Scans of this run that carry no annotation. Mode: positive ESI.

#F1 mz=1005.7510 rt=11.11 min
mz                  relative abundance
---------------------------------------
89.067              437
133.097             865
177.127             456
283.287             461
309.303             10000
310.307             2137
1001.741            308
1002.252            448
1002.757            310
1005.745            588

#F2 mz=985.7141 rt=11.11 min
mz                  relative abundance
---------------------------------------
133.097             856
177.127             392
265.274             453
283.288             457
309.303             10000
310.307             2318
983.227             679
983.733             782
985.713             5635

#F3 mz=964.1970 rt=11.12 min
mz                  relative abundance
---------------------------------------
89.067              464
133.097             649
177.125             502
265.273             545
283.287             749
309.303             10000
310.307             2368
961.715             577
962.209             439
964.198             6743

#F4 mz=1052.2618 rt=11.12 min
mz                  relative abundance
---------------------------------------
133.097             880
283.285             659
309.303             10000
310.307             2162
311.313             477
569.353             429
1049.274            821
1049.776            970
1050.277            544
1052.258            6777

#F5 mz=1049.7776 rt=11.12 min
mz                  relative abundance
---------------------------------------
89.066              404
133.097             1065
177.127             550
265.274             369
309.303             10000
310.307             2151
1045.774            471
1046.279            632
1046.784            691
1049.777            558

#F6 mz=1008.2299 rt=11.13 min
mz                  relative abundance
---------------------------------------
89.067              444
133.096             713
177.127             470
283.287             636
309.304             10000
310.306             2358
1005.242            628
1005.745            684
1006.250            580
1008.228            6963

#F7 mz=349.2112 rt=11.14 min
mz                  relative abundance
---------------------------------------
333.179             521
347.194             2291
349.212             10000

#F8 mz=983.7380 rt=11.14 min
mz                  relative abundance
---------------------------------------
89.065              313
133.096             946
177.128             396
265.273             336
283.286             391
309.304             10000
310.307             2094
983.731             428

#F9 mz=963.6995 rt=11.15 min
mz                  relative abundance
---------------------------------------
133.096             651
177.126             359
265.274             453
283.287             435
309.304             10000
310.308             2428
311.311             323
961.222             577
961.718             550
963.699             6831

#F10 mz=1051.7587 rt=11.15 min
mz                  relative abundance
---------------------------------------
89.067              410
133.097             801
177.126             333
283.285             431
309.304             10000
310.307             2499
311.312             363
1049.277            914
1049.778            1074
1051.758            5601

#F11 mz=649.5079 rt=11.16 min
mz                  relative abundance
---------------------------------------
309.305             1953
310.309             466
311.320             1448
312.327             235
313.327             191
646.487             229
646.992             258
647.489             2046
647.996             392
649.508             10000

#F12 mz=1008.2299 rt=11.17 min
mz                  relative abundance
---------------------------------------
89.067              415
133.097             825
177.128             464
283.285             409
309.304             10000
310.307             2527
1005.247            707
1005.744            828
1006.248            592
1008.230            6860

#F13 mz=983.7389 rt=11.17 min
mz                  relative abundance
---------------------------------------
89.067              343
133.096             753
177.127             414
265.274             318
283.287             315
309.304             10000
310.307             2135
311.312             349
525.328             373
983.729             558

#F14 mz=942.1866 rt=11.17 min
mz                  relative abundance
---------------------------------------
133.097             606
265.274             540
283.287             379
309.304             10000
310.307             2313
311.312             363
939.209             395
939.700             497
940.192             314
942.187             8176

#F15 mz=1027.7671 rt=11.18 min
mz                  relative abundance
---------------------------------------
133.096             779
177.127             431
265.274             349
309.304             10000
310.307             1897
311.311             304
1023.769            306
1024.269            366
1024.774            384
1027.764            578

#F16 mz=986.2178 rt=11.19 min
mz                  relative abundance
---------------------------------------
133.097             697
265.274             380
309.304             10000
310.308             2250
311.313             371
525.328             377
983.235             502
983.737             809
984.233             479
986.217             7549

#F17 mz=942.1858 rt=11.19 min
mz                  relative abundance
---------------------------------------
133.097             605
177.127             331
265.273             342
283.287             422
309.304             10000
310.308             2032
481.299             326
939.702             465
940.203             339
942.187             8452

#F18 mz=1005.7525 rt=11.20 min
mz                  relative abundance
---------------------------------------
89.067              555
133.097             814
177.128             410
265.276             342
309.304             10000
310.307             1918
1002.259            317
1005.751            473

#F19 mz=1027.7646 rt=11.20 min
mz                  relative abundance
---------------------------------------
89.067              363
133.097             778
177.127             426
265.275             341
309.304             10000
310.309             1985
311.312             334
569.358             344
1024.773            376
1027.762            597

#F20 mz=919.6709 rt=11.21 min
mz                  relative abundance
---------------------------------------
89.067              382
133.097             605
265.275             491
283.287             312
309.304             10000
310.309             2122
311.309             365
917.677             400
919.670             7534

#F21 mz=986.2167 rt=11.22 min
mz                  relative abundance
---------------------------------------
89.067              387
133.097             637
177.127             397
265.275             425
309.305             10000
310.309             2255
983.236             452
983.738             638
984.230             355
986.217             6992

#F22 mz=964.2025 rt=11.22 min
mz                  relative abundance
---------------------------------------
133.097             563
265.274             374
309.305             10000
310.308             2394
311.312             350
525.329             367
961.223             470
961.720             548
962.214             436
964.203             7969

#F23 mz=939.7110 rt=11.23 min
mz                  relative abundance
---------------------------------------
89.067              369
133.097             778
177.127             357
265.276             456
309.305             10000
310.308             1897
311.313             318
481.301             351
525.335             330
939.705             301

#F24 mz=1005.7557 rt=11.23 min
mz                  relative abundance
---------------------------------------
89.067              390
133.097             916
177.128             403
309.304             10000
310.308             2118
311.314             363
481.300             311
525.329             323
1005.752            528

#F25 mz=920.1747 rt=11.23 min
mz                  relative abundance
---------------------------------------
133.096             732
265.273             466
283.288             338
309.304             10000
310.308             2208
311.311             436
525.329             419
917.684             518
918.181             329
920.172             9275

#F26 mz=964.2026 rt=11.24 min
mz                  relative abundance
---------------------------------------
89.067              431
133.097             612
265.275             385
309.305             10000
310.308             2155
525.331             364
961.223             529
961.720             508
962.226             403
964.202             8135

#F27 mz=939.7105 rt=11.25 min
mz                  relative abundance
---------------------------------------
133.097             752
177.127             345
265.273             435
309.304             10000
310.307             1915
939.702             320

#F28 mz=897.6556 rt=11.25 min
mz                  relative abundance
---------------------------------------
133.097             480
265.274             451
283.289             353
309.305             10000
310.307             2303
311.310             380
481.298             325
895.669             366
897.656             8901

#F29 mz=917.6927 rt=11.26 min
mz                  relative abundance
---------------------------------------
89.067              316
133.096             577
177.128             363
265.275             608
283.289             353
309.305             10000
310.308             1976
311.311             392
481.300             302
917.701             305

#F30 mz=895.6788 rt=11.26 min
mz                  relative abundance
---------------------------------------
133.097             606
265.275             552
309.305             10000
310.308             2091
311.311             348

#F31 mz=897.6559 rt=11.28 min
mz                  relative abundance
---------------------------------------
133.098             508
265.275             573
283.286             367
309.305             10000
310.309             2637
311.312             316
481.300             459
895.672             419
897.657             8735

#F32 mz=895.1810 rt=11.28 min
mz                  relative abundance
---------------------------------------
89.067              309
133.097             637
265.275             504
309.305             10000
310.309             2603

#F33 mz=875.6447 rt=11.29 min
mz                  relative abundance
---------------------------------------
133.097             466
265.277             601
283.289             335
309.305             10000
310.309             2086
311.313             366
437.274             340
481.301             365
873.650             368
875.642             9692

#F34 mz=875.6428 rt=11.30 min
mz                  relative abundance
---------------------------------------
133.097             645
265.276             613
283.288             326
309.305             9858
310.309             2133
311.313             385
437.275             311
481.301             374
873.647             357
875.643             10000

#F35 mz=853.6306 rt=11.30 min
mz                  relative abundance
---------------------------------------
89.067              330
133.097             452
265.275             518
283.286             395
309.305             9785
310.309             2311
339.354             296
851.628             580
853.629             10000

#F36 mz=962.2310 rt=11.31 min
mz                  relative abundance
---------------------------------------
89.067              434
133.097             756
177.129             370
265.276             487
309.305             10000
310.309             1959
311.314             304
481.304             353
525.333             331
960.720             369

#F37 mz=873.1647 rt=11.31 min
mz                  relative abundance
---------------------------------------
133.097             684
265.276             549
309.305             10000
310.309             2223
311.312             349

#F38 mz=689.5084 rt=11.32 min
mz                  relative abundance
---------------------------------------
95.093              286
97.110              315
307.290             2346
308.292             299
309.306             4124
310.310             1111
311.319             265
686.531             770
687.524             612
689.509             10000

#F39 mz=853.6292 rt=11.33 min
mz                  relative abundance
---------------------------------------
133.098             354
177.127             278
265.276             712
309.305             8716
310.310             2007
311.317             320
481.302             285
851.610             348
853.630             10000

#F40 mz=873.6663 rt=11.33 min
mz                  relative abundance
---------------------------------------
133.097             504
177.128             343
265.276             573
309.305             10000
310.308             2137
311.312             378
481.307             386

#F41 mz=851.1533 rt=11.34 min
mz                  relative abundance
---------------------------------------
89.067              343
133.097             475
265.275             545
309.305             10000
310.309             2266
311.312             367

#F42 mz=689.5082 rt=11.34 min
mz                  relative abundance
---------------------------------------
95.093              323
307.289             1855
308.294             424
309.305             4490
310.308             1113
311.314             363
611.465             250
686.504             494
687.523             345
689.509             10000

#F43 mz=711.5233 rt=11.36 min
mz                  relative abundance
---------------------------------------
95.094              381
283.290             238
307.290             2759
308.293             754
309.305             5796
310.310             1271
311.320             288
708.532             320
709.041             374
711.526             10000

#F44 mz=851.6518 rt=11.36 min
mz                  relative abundance
---------------------------------------
133.097             594
265.276             494
309.306             10000
310.310             2072
311.315             347

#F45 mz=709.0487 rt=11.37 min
mz                  relative abundance
---------------------------------------
95.093              616
263.261             565
307.290             4390
308.291             1190
309.305             10000
310.310             2266
705.517             451
706.552             661
707.057             820
707.549             635

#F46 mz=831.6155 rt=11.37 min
mz                  relative abundance
---------------------------------------
133.098             494
265.275             708
283.289             361
309.305             8989
310.309             1865
311.313             283
481.303             287
829.509             334
829.622             291
831.614             10000

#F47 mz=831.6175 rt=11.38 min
mz                  relative abundance
---------------------------------------
133.098             489
265.276             566
309.306             8379
310.310             1882
311.317             306
339.356             270
393.242             251
829.514             258
829.607             281
831.615             10000

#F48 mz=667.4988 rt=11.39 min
mz                  relative abundance
---------------------------------------
263.260             244
265.275             265
307.290             1321
308.294             365
309.304             2839
310.313             573
552.380             236
664.516             367
665.522             271
667.499             10000

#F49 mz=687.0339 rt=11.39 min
mz                  relative abundance
---------------------------------------
95.093              1054
307.291             5811
308.293             1316
309.306             10000
310.308             2571
683.484             938
684.481             812
684.517             1050
685.038             1310
685.505             3232

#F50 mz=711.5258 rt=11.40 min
mz                  relative abundance
---------------------------------------
109.112             364
263.258             514
307.290             3508
308.292             757
309.306             6504
310.308             1803
708.524             421
709.039             666
709.546             413
711.525             10000

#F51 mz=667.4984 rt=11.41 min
mz                  relative abundance
---------------------------------------
81.076              297
283.291             234
307.291             1331
308.291             264
309.305             2693
310.314             503
311.327             195
495.306             164
664.032             146
667.498             10000

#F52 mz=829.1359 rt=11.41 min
mz                  relative abundance
---------------------------------------
133.097             628
265.275             468
309.306             10000
310.309             2239
311.314             447
339.357             305
825.629             321

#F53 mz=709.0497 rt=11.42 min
mz                  relative abundance
---------------------------------------
95.093              578
133.099             536
307.291             4604
308.295             945
309.256             497
309.306             10000
310.309             1831
705.530             704
706.550             1102
707.052             1099

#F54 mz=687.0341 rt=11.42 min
mz                  relative abundance
---------------------------------------
307.291             3638
308.292             1532
309.306             10000
310.311             2805
383.168             1063
683.484             1272
684.479             1204
684.535             1929
685.039             1493
685.497             6538

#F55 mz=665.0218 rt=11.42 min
mz                  relative abundance
---------------------------------------
95.094              1241
307.291             4236
308.299             1765
309.306             10000
310.310             3945
495.308             3784
551.379             1986
607.443             2034
662.525             3040
663.023             1812

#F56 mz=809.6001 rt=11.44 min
mz                  relative abundance
---------------------------------------
133.099             540
135.131             302
265.277             482
309.306             8643
310.313             1829
311.318             397
339.357             665
481.306             272
807.601             481
809.602             10000

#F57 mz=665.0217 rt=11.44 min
mz                  relative abundance
---------------------------------------
307.291             3801
309.308             10000
310.310             2771
495.311             5239
496.309             3113
551.380             5273
552.380             2083
607.445             3191
663.029             2125
663.512             3352

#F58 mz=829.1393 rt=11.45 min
mz                  relative abundance
---------------------------------------
89.068              474
133.098             440
265.278             497
309.307             10000
310.311             1995
311.315             310
481.301             359
525.333             369
825.625             399

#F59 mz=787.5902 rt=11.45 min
mz                  relative abundance
---------------------------------------
121.113             476
184.090             615
283.290             437
309.308             9755
310.311             1937
339.356             392
784.640             400
785.478             1196
785.558             576
787.588             10000

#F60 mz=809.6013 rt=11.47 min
mz                  relative abundance
---------------------------------------
133.100             359
265.275             734
283.290             287
309.307             7905
310.310             2059
311.317             479
339.357             977
437.274             288
807.607             460
809.602             10000

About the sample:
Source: Leptospira
Mass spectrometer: maXis
Extract: 10 mL culture volume extracted
Medium: EMJH
Method: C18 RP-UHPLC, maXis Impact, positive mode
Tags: seed grants, leptospira
